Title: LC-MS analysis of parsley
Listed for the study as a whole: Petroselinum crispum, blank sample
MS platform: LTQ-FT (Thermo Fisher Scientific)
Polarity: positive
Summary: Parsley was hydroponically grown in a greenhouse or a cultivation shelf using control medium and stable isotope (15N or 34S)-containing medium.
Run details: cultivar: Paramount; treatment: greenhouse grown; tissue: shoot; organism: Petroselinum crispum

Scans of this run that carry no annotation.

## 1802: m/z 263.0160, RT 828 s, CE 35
strong (>30%): 218.052 246.008
medium (5-30%): 129.980 130.929 148.123 153.920 204.083 208.137 217.115 220.062 222.145 229.039 236.030
weak (<5%): 134.125

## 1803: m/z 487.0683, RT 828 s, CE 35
strong (>30%): 245.226 468.472 469.312 470.243
medium (5-30%): 211.136 282.333 325.289 367.286 374.099 386.254 425.062 441.868 445.490

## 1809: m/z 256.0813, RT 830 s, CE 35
strong (>30%): 123.948

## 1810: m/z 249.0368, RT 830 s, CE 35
strong (>30%): 231.050
medium (5-30%): 120.097 148.046 173.065 212.213 213.163 232.094
weak (<5%): 102.049 174.017 202.166

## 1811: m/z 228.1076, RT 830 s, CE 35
strong (>30%): 193.009
medium (5-30%): 182.121 209.999 210.899

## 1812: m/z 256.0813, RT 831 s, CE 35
strong (>30%): 123.910 124.960

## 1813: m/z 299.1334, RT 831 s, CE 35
strong (>30%): 253.042 280.952
medium (5-30%): 147.049 170.216 173.144 178.063 182.983 188.943 192.773 198.117 211.128 217.132 224.062 236.131 243.773 255.209 266.786 269.246 271.211 272.264 281.990 283.281 284.171 290.104 297.133
weak (<5%): 180.892 223.165 240.969 277.191

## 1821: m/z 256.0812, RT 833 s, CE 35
strong (>30%): 123.943

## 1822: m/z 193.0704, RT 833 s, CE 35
strong (>30%): 129.001 175.008
medium (5-30%): 86.965 100.990 139.006 144.943 163.853

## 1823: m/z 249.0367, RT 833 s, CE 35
strong (>30%): 231.125
medium (5-30%): 101.944 115.062 119.991 148.067 212.073 230.055 232.065

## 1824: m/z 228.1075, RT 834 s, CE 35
strong (>30%): 192.914
medium (5-30%): 210.170 210.894

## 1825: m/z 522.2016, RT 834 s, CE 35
strong (>30%): 324.966 342.402 343.138 486.737 504.769
medium (5-30%): 189.099 213.920 319.163 340.813 361.282 371.208 450.273 460.215 504.164
weak (<5%): 373.150 416.372 503.041

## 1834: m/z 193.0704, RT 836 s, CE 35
strong (>30%): 146.828
medium (5-30%): 128.901 156.977 164.860 174.810

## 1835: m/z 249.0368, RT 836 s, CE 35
strong (>30%): 231.051 232.052
medium (5-30%): 101.981 120.005 171.979 172.976 230.222

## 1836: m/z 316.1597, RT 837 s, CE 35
strong (>30%): 154.084 199.994 298.109
medium (5-30%): 136.043 153.015 186.048 195.169 219.062 229.148 256.057 267.846 270.227 280.205 299.207 300.939
weak (<5%): 92.044 152.172 228.209 307.908

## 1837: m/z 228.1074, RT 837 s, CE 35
strong (>30%): 192.824
medium (5-30%): 168.123 210.115 210.983

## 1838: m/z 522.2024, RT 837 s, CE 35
strong (>30%): 324.993 342.670 504.406
medium (5-30%): 162.810 268.871 270.706 288.978 319.055 342.047 360.229 381.292 390.228 393.118 429.204 486.306 487.042 503.780
weak (<5%): 340.974 419.132

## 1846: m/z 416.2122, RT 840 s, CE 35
strong (>30%): 117.985 136.881
medium (5-30%): 298.136 298.779

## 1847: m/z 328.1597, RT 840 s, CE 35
strong (>30%): 166.033
medium (5-30%): 117.947 147.932 310.200
weak (<5%): 210.997 268.124 311.162

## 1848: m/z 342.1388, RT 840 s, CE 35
strong (>30%): 118.127 180.095 213.009 324.271
medium (5-30%): 126.835 163.110 178.181 212.128 244.190 252.152 258.138 264.195 266.166 306.297 314.306 324.896
weak (<5%): 135.831 152.179 282.214 296.351

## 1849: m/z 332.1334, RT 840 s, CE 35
strong (>30%): 314.120
medium (5-30%): 151.982 169.983

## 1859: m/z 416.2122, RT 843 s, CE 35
strong (>30%): 118.052 136.959 298.865
medium (5-30%): 118.999 253.996 298.120 398.267
weak (<5%): 345.044

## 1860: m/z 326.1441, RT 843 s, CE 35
strong (>30%): 118.011
medium (5-30%): 163.952 269.213 270.231 308.214
weak (<5%): 298.067

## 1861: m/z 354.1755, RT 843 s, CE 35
strong (>30%): 118.059 174.073 192.010 288.093 292.340 312.009 336.312
medium (5-30%): 129.960 144.060 172.155 207.093 264.117 265.032 277.155 297.736 306.132 307.926 318.929 323.931 332.403 339.162

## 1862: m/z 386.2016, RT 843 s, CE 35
strong (>30%): 117.987
medium (5-30%): 223.969 250.185 330.091 339.876 368.214 369.050
weak (<5%): 270.172 310.085 319.710

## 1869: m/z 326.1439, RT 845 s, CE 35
strong (>30%): 269.149 270.319 308.202
medium (5-30%): 118.020 264.161 268.026 290.362 298.219 309.173 311.200
weak (<5%): 194.038 236.153 277.897 280.210

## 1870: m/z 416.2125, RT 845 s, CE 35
strong (>30%): 254.125 338.217 355.987 372.252 381.167 398.155
medium (5-30%): 118.048 140.020 204.114 236.100 244.225 269.096 277.989 283.059 284.220 285.222 341.296 350.323 354.357 355.155 370.158 371.231 379.916 399.445
weak (<5%): 218.273

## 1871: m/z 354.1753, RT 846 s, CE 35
strong (>30%): 163.908 174.114 181.146 192.084 266.079 285.009 288.020 309.290 336.163 345.281
medium (5-30%): 109.951 133.026 141.128 145.951 156.092 162.084 214.219 222.064 225.202 232.752 233.970 247.046 248.205 252.084 264.015 267.813 277.139 291.861 294.126 295.165 300.250 304.164 306.025 308.159 321.805

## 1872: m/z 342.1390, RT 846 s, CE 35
strong (>30%): 324.068
medium (5-30%): 180.032 200.182 245.202 252.261 266.922 284.052 299.099 313.886 325.114
weak (<5%): 237.079 340.063

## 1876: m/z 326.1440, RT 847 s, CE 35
strong (>30%): 268.088 269.139 270.138 308.124
medium (5-30%): 117.967 130.106 148.055 164.138 196.985 204.056 212.207 233.232 264.060 280.112 284.138 289.971 298.328 309.212 312.259
weak (<5%): 213.010 278.230 282.169 294.309

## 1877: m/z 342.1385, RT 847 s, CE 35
strong (>30%): 241.273 245.225 324.268
medium (5-30%): 179.954 196.025 212.991 223.024 259.911 260.787 283.342 296.134 297.222 298.113 299.015 313.989 323.305 325.250 332.857
weak (<5%): 130.040 162.141 180.956 186.213 224.001 264.112

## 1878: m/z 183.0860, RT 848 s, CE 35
strong (>30%): 146.959 164.925
medium (5-30%): 128.977

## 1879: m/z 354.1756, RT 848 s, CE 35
strong (>30%): 192.069 252.184 266.105 288.191 293.327 336.154 337.192 339.062
medium (5-30%): 156.147 174.128 180.125 180.889 205.224 208.167 210.126 211.003 222.122 225.219 249.002 250.019 253.176 263.949 268.320 292.205 294.266 295.053 310.024 311.976 319.144 345.705

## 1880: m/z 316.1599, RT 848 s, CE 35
strong (>30%): 136.051 154.019 256.170 272.177 297.680 298.304 300.145 301.007
medium (5-30%): 109.082 120.968 131.118 132.009 171.191 173.097 180.843 182.080 187.088 195.148 225.759 227.213 228.942 238.073 245.191 252.126 254.273 270.200 273.091 280.007 287.360 288.154 302.057 307.253
weak (<5%): 197.861 201.137

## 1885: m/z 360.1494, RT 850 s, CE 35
strong (>30%): 198.014 270.087 324.196 342.268
medium (5-30%): 178.057 180.096 185.980 196.139 212.983 230.167 244.726 261.132 271.148 272.241 273.188 295.302 298.201 300.121 312.250 328.831 329.820 331.955 343.187
weak (<5%): 160.075 175.151 178.904 199.107 228.284 251.982 262.974 274.127 324.946

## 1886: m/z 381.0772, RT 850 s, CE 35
strong (>30%): 201.020 219.061 233.043 251.156 318.967 363.141
medium (5-30%): 152.112 169.011 214.982 215.881 218.042 234.147 243.137 252.030 259.022 259.839 261.197 263.264 267.143 291.010 293.163 317.109 334.944 344.841 345.809 353.319 365.344 372.196
weak (<5%): 230.135 321.095

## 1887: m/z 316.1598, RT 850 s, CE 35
strong (>30%): 154.043 298.047 301.204
medium (5-30%): 135.075 136.137 195.165 229.243 238.268 243.183 257.073 270.130 271.226 272.235 273.118 280.060 284.266 287.874 299.017 307.210
weak (<5%): 137.094 235.968 286.358

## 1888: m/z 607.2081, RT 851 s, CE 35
strong (>30%): 426.915 588.906
medium (5-30%): 284.894 325.150 380.207 397.079 398.371 424.902 430.961 445.053 450.951 503.193 505.255 525.666 589.687
weak (<5%): 265.281 404.191 457.246 517.134 535.180

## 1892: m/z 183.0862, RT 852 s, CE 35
strong (>30%): 146.916 164.931
medium (5-30%): 128.904

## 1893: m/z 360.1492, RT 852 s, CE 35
strong (>30%): 270.160 342.012
medium (5-30%): 159.115 180.132 197.199 198.057 213.034 221.225 279.067 291.274 294.194 299.368 300.107 315.366 324.173 329.691 342.724
weak (<5%): 166.027 186.099 272.100
